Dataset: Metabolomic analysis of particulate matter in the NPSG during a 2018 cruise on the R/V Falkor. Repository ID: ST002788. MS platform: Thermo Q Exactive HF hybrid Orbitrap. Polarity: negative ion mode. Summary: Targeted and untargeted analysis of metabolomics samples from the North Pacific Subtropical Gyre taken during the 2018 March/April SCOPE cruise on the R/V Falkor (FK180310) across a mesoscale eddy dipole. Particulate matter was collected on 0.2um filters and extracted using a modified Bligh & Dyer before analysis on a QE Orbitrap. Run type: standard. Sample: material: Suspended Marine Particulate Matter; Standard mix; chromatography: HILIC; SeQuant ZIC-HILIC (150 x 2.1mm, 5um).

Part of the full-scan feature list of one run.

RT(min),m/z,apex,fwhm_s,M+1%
10.72,60.983,1.0e6,23,-
10.85,61.001,1.0e6,11,-
10.90,74.993,1.6e7,820,-
10.90,132.983,6.8e6,732,-
10.90,133.984,1.6e6,15,-
10.90,560.876,5.7e5,4,-
10.91,134.981,1.8e6,23,-
10.91,148.961,9.1e5,111,-
10.91,155.999,7.2e5,259,-
10.91,60.870,6.0e5,14,-
10.93,107.035,1.6e6,8,-
10.94,106.040,5.4e6,10,-
10.94,132.056,1.1e6,8,10
10.94,91.029,7.7e5,12,-
10.94,130.040,5.6e5,5,-
10.94,118.040,5.5e5,6,-
10.99,83.024,1.0e6,9,-
11.03,75.993,2.1e6,34,-
11.11,60.869,6.3e5,26,-
11.12,83.024,2.2e6,10,-
11.12,109.040,2.1e6,10,-
11.12,92.024,8.9e5,9,-
11.12,68.013,7.5e5,11,-
11.12,131.035,6.5e5,7,-
11.12,66.009,5.9e5,11,-
11.17,106.040,7.7e6,7,-
11.17,107.035,2.7e6,10,-
11.17,91.029,1.2e6,11,-
11.17,132.056,1.1e6,10,-
11.17,134.035,5.8e5,9,-
11.23,225.099,1.6e6,13,11
11.23,61.001,1.0e6,38,-
11.29,60.983,9.1e5,5,-
11.30,61.001,8.7e5,5,-
11.33,60.983,9.5e5,10,-
11.33,662.103,9.1e5,14,25
11.36,138.022,2.6e6,14,4
11.39,191.975,6.4e5,330,-
11.41,106.040,5.7e6,12,-
11.41,133.984,1.6e6,20,7
11.47,346.056,1.0e6,16,14
11.50,60.983,9.6e5,12,-
11.57,75.993,2.1e6,108,-
11.59,60.870,6.2e5,6,-
11.62,76.990,2.4e6,120,-
11.63,133.984,1.6e6,12,-
11.68,190.974,1.5e6,570,-
11.72,134.981,1.7e6,24,-
11.72,341.109,1.5e6,14,20
11.72,60.983,1.0e6,11,-
11.75,107.035,1.6e6,8,-
11.81,192.972,6.8e5,308,-
11.83,109.040,1.4e6,7,-
11.97,106.040,6.4e6,5,6
11.97,107.035,2.0e6,4,-
11.97,109.040,1.4e6,8,-
11.97,132.056,1.3e6,6,-
11.97,91.029,9.1e5,7,-
11.97,118.040,6.9e5,4,-
11.97,131.035,6.8e5,4,-
11.97,105.045,6.1e5,4,-
11.97,120.056,6.1e5,4,-
11.97,130.040,6.1e5,4,-
11.97,65.013,5.9e5,6,-
12.01,134.981,1.6e6,5,-
12.07,60.983,8.4e5,21,-
12.13,558.065,1.2e6,12,18
12.15,83.024,1.2e6,11,-
12.15,61.001,1.0e6,40,-
12.16,60.967,6.5e5,8,-
12.24,117.018,6.8e7,11,5
12.24,73.028,6.3e6,11,4
12.24,134.981,1.6e6,10,-
12.24,156.998,1.6e6,9,-
12.24,99.008,1.5e6,9,-
12.33,167.996,1.6e6,12,-
12.33,171.006,6.5e5,17,-
12.36,60.983,1.0e6,21,-
12.39,606.075,1.6e6,12,20
12.42,133.984,1.5e6,47,-
12.47,109.039,1.6e6,4,-
12.47,131.035,5.7e5,5,-
12.50,107.035,1.9e6,5,-
12.50,83.024,1.4e6,12,-
12.50,68.013,5.7e5,10,-
12.54,61.017,7.1e5,5,-
12.54,60.966,6.7e5,8,-
12.56,134.981,1.6e6,11,-
12.57,83.024,1.1e6,6,-
12.57,147.029,7.6e5,43,-
12.68,134.981,1.6e6,5,-
12.68,60.983,9.9e5,16,-
12.77,106.040,4.9e6,6,-
12.77,221.060,7.0e5,14,-
12.77,120.056,5.6e5,5,-
12.78,107.035,1.5e6,6,8
12.78,109.040,1.4e6,20,-
12.78,65.013,6.7e5,6,-
12.83,134.981,1.6e6,9,-
12.90,60.983,7.9e5,6,-
